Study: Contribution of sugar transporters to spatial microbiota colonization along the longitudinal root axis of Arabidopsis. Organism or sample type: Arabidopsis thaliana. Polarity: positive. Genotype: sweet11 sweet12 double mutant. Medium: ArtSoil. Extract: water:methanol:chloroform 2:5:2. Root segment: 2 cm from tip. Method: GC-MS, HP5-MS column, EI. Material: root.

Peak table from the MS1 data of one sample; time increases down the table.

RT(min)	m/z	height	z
20.10	131.0	7.8e3	-
20.10	313.2	7.1e3	1
20.10	329.2	5.7e3	1
20.10	129.0	5.7e3	-
20.10	83.1	4.6e3	-
20.10	132.0	3.7e3	-
20.10	97.0	3.7e3	-
20.10	143.0	2.5e3	-
20.10	231.1	2.5e3	-
20.10	229.1	2.3e3	-
20.10	109.0	2.0e3	-
20.10	126.0	1.7e3	-
20.10	314.1	1.6e3	-
20.10	170.0	1.5e3	-
20.10	110.0	1.3e3	-
20.11	111.1	5.9e3	-
20.11	71.1	3.8e3	-
20.11	247.1	2.9e3	1
20.11	112.1	2.9e3	-
20.11	156.1	2.5e3	-
20.11	139.1	2.5e3	-
20.11	81.0	2.4e3	-
20.11	91.0	2.3e3	-
20.11	84.0	2.3e3	-
20.11	173.0	2.2e3	-
20.11	157.0	2.1e3	-
20.11	246.1	2.1e3	-
20.11	82.0	1.9e3	-
20.11	67.0	1.7e3	-
20.11	367.3	1.6e3	1
20.11	72.0	1.5e3	-
20.11	116.0	1.3e3	-
20.11	185.1	4.3e3	1
20.11	85.1	3.1e3	-
20.11	297.2	2.0e3	1
20.11	204.0	3.5e3	-
20.11	386.3	1.8e3	-
20.11	328.1	1.5e3	-
20.11	296.1	2.0e3	-
20.33	221.0	2.2e3	-
20.33	295.0	1.3e3	1
20.46	399.2	1.5e3	1
20.51	361.1	1.3e3	-
20.52	242.0	1.6e3	-
20.53	451.1	1.4e3	1
20.54	218.0	2.1e3	-
20.57	112.1	9.7e3	-
20.57	71.1	8.2e3	-
20.57	83.1	5.1e3	-
20.57	113.1	4.9e3	1
20.57	84.1	3.7e3	-
20.57	203.1	3.4e3	-
20.57	166.0	2.3e3	-
20.57	82.0	1.9e3	-
20.57	85.0	1.7e3	-
20.57	125.0	1.7e3	-
20.57	315.1	1.6e3	-
20.58	70.1	8.8e3	-
20.58	98.1	3.9e3	-
20.58	97.0	3.3e3	-
20.58	143.0	3.2e3	-
20.58	139.1	3.1e3	-
20.58	297.2	2.4e3	1
20.58	202.0	2.1e3	-
20.58	158.0	1.8e3	-
20.58	111.0	1.7e3	-
20.58	268.1	1.6e3	-
20.58	157.0	1.4e3	-
20.58	169.0	1.7e3	-
20.58	121.0	1.4e3	-
20.58	184.1	1.3e3	-
20.58	361.2	7.9e3	1
20.58	271.0	1.3e3	-
20.58	117.0	4.9e3	1
20.58	116.0	2.1e3	-
20.58	161.0	1.7e3	-
20.64	144.0	1.3e3	-
20.65	127.9	1.3e3	-
20.66	169.0	3.1e3	-
20.66	189.0	2.0e3	-
20.66	157.0	1.3e3	-
20.66	143.0	1.3e3	-
20.66	333.1	2.0e3	1
20.66	219.0	1.6e3	-
20.66	245.0	1.4e3	-
20.67	217.1	1.1e4	-
20.67	103.0	3.6e3	-
20.67	271.1	2.6e3	1
20.67	243.0	1.7e3	-
20.67	319.1	1.6e3	-
20.67	126.0	1.5e3	-
20.67	236.0	1.3e3	-
20.67	451.2	1.3e3	1
20.67	218.1	3.1e3	-
20.67	494.2	2.0e3	1
20.67	332.0	1.3e3	-
20.71	129.0	3.4e3	-
20.71	361.1	4.4e3	1
20.72	117.0	4.6e3	-
20.72	132.0	2.5e3	-
20.72	145.0	2.1e3	-
20.72	425.4	2.0e3	1
20.73	267.0	4.3e3	-
20.73	267.9	1.6e3	-
20.73	248.9	1.5e3	-
20.73	405.0	1.3e3	-
20.74	295.1	8.0e3	1
20.74	415.0	3.0e3	1
20.74	400.9	2.5e3	1
20.74	279.0	1.5e3	-
20.74	341.0	7.4e3	1
20.74	503.1	6.9e3	1
20.74	326.9	4.6e3	-
20.74	505.1	2.7e3	1
20.74	324.9	2.1e3	-
20.74	403.0	1.4e3	-
20.74	399.0	1.4e3	1
20.74	369.1	4.0e3	1
20.75	195.0	1.4e3	-
20.85	362.1	1.5e3	-
20.85	204.1	5.9e3	-
20.85	164.9	1.3e3	-
20.85	361.2	3.6e3	-
20.93	169.0	3.0e3	-
20.93	315.0	1.7e3	-
20.93	361.2	8.7e3	1
20.93	196.0	2.6e3	-
20.93	271.1	1.9e3	-
20.94	217.1	7.2e3	-
20.94	243.0	2.3e3	1
20.94	218.0	2.1e3	-
20.98	451.0	1.5e3	1
21.00	361.1	1.3e3	-
21.04	204.1	7.6e3	-
21.05	205.0	2.3e3	-
21.05	315.0	2.0e3	1
21.05	169.0	2.2e3	-
21.05	197.0	1.9e3	-
21.05	243.0	1.3e3	-
21.10	295.0	1.4e3	-
21.11	201.1	1.0e4	1
21.11	112.1	3.3e3	-
21.11	98.0	3.2e3	-
21.11	82.0	2.3e3	-
21.11	157.0	1.9e3	-
21.11	215.1	1.7e3	-
21.11	154.1	1.6e3	-
21.11	137.0	1.4e3	-
21.11	395.3	1.3e3	-
21.12	213.1	5.6e3	1
21.12	247.1	5.4e3	1
21.12	129.0	5.2e3	-
21.12	111.1	4.9e3	-
21.12	83.1	4.8e3	-
21.12	97.0	4.6e3	-
21.12	145.1	4.4e3	-
21.12	71.1	4.1e3	-
21.12	85.1	3.6e3	-
21.12	159.0	3.5e3	1
21.12	95.1	3.4e3	-
21.12	70.0	2.7e3	-
21.12	132.0	2.5e3	-
21.12	143.0	2.4e3	-
21.12	229.0	2.4e3	-
21.12	109.0	2.3e3	-
21.12	246.1	2.2e3	-
21.12	99.0	2.1e3	-
21.12	173.0	2.1e3	-
21.12	123.0	2.1e3	-
21.12	84.0	2.1e3	-
21.12	266.1	1.9e3	-
21.12	172.0	1.8e3	-
21.12	325.1	1.8e3	-
21.12	185.0	1.8e3	1
21.12	231.0	1.5e3	-
21.12	171.1	1.4e3	-
21.12	170.0	1.4e3	-
21.12	341.2	7.6e3	1
21.12	117.0	5.8e3	-
21.12	357.3	4.9e3	1
21.12	139.0	2.9e3	-
21.12	113.0	2.3e3	-
21.12	228.1	1.6e3	-
21.12	497.4	1.5e3	1
21.12	288.1	1.4e3	1
21.15	204.1	3.2e3	-
21.16	361.1	1.5e3	1
21.19	97.1	6.1e3	-
21.19	70.1	3.9e3	-
21.19	229.1	3.9e3	-
21.19	81.0	3.6e3	-
21.19	172.0	3.0e3	-
21.19	170.1	2.4e3	-
21.19	171.0	2.4e3	-
21.19	325.2	2.3e3	-
21.19	154.1	2.2e3	-
21.19	130.0	1.9e3	-
21.19	72.0	1.6e3	-
21.19	146.0	1.5e3	-
21.19	211.0	1.5e3	-
